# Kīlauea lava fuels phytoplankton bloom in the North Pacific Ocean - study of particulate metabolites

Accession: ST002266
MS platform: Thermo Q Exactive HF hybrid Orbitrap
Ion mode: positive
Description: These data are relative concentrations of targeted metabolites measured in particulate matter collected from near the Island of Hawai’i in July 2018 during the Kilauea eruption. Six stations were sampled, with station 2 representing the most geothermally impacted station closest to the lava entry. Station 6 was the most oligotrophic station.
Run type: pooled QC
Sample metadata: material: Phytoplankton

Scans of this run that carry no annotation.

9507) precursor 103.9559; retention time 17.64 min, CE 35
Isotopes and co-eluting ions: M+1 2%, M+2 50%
tall (> 25 %): 58.0659 / 60.0815 / 62.9298.

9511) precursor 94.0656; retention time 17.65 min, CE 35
tall (> 25 %): 71.0297 / 80.0349 / 94.0656. short (≤ 5 %): 62.0245.

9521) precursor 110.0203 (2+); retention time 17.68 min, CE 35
tall (> 25 %): 87.0046 / 98.5124. medium (5–25 %): 53.4111 / 59.7162 / 83.4162 / 84.1040 / 96.0096 / 103.3997 / 110.0202 / 113.9639 / 128.2827 / 131.9742. short (≤ 5 %): 53.6185 / 60.9808 / 92.1695 / 137.5902 / 143.3359 / 151.3940 / 152.8558.

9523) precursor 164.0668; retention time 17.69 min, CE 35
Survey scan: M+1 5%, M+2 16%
tall (> 25 %): 100.0248 / 105.0339 / 118.0351. medium (5–25 %): 82.0143 / 123.0406 / 141.0509. short (≤ 5 %): 53.0329 / 74.9708 / 80.9484 / 93.1307 / 115.9344.

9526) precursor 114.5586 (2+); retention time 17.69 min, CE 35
tall (> 25 %): 59.9633 / 61.4071 / 64.3444 / 69.0706 / 72.0814 / 79.0548 / 86.3215 / 87.9796 / 93.6475 / 96.0812 / 161.9243 / 164.4864 / 222.6373 / 222.6527.

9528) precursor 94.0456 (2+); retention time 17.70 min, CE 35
tall (> 25 %): 71.0297 / 80.0350 / 82.5377. medium (5–25 %): 91.5428 / 94.0456. short (≤ 5 %): 62.0245 / 100.0248 / 118.0353.

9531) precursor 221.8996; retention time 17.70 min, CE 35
tall (> 25 %): 58.0659 / 80.9484 / 119.0492 / 121.0501 / 217.1205.

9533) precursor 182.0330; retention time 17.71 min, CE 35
tall (> 25 %): 117.9907 / 136.0011. medium (5–25 %): 99.9802 / 116.9721 / 139.9877 / 141.0065 / 159.0171 / 182.0331. short (≤ 5 %): 91.0881 / 116.0224 / 121.0679 / 124.8560 / 129.1692 / 159.8030.

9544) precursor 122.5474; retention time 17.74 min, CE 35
tall (> 25 %): 55.0815 / 100.0247 / 101.9826 / 118.0353.

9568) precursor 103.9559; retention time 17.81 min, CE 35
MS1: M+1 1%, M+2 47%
tall (> 25 %): 58.0659 / 60.0815 / 62.9298. medium (5–25 %): 52.9013.

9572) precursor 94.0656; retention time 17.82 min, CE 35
tall (> 25 %): 71.0298 / 94.0656. medium (5–25 %): 62.0245 / 80.0350. short (≤ 5 %): 83.0383.

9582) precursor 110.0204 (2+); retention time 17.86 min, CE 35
tall (> 25 %): 87.0046 / 98.5125. medium (5–25 %): 59.1703 / 60.9518 / 66.1499 / 67.0550 / 69.3870 / 77.9994 / 86.0069 / 96.0098 / 107.4360 / 111.7871 / 113.5722 / 113.9641 / 131.9743 / 159.1465 / 168.8316 / 181.7230.

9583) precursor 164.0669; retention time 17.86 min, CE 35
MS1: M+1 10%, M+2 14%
tall (> 25 %): 100.0249 / 105.0340 / 118.0352. medium (5–25 %): 82.0145 / 123.0405 / 141.0511. short (≤ 5 %): 63.9228 / 98.8824.

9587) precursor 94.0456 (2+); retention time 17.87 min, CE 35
tall (> 25 %): 71.0298 / 80.0350 / 82.5377. medium (5–25 %): 94.0455. short (≤ 5 %): 62.0245 / 91.5429 / 100.0248 / 118.0352.

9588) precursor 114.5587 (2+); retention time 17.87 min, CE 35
tall (> 25 %): 54.6879 / 69.0705 / 76.6639 / 79.0548 / 80.1770 / 83.5018 / 96.0813 / 97.0656 / 100.9054 / 132.6451 / 133.0287 / 141.7121 / 144.8301 / 158.4924 / 163.7401 / 211.8231 / 222.6438 / 222.6568. medium (5–25 %): 116.9495.

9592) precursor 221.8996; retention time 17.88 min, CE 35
tall (> 25 %): 178.1223 / 220.0021. medium (5–25 %): 58.0659 / 59.9048 / 66.0462 / 108.0231 / 119.0495 / 153.9809 / 163.0387 / 175.9615 / 199.9396.

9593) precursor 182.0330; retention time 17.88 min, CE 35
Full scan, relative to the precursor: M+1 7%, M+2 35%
tall (> 25 %): 117.9907 / 136.0011 / 141.0065 / 159.0172. medium (5–25 %): 80.9485 / 99.9804 / 116.9721 / 139.9880. short (≤ 5 %): 95.0499.

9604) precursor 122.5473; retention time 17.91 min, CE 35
tall (> 25 %): 100.0249.

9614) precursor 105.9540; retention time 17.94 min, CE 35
tall (> 25 %): 60.1853 / 64.9280 / 70.5978 / 74.1564 / 85.1472.
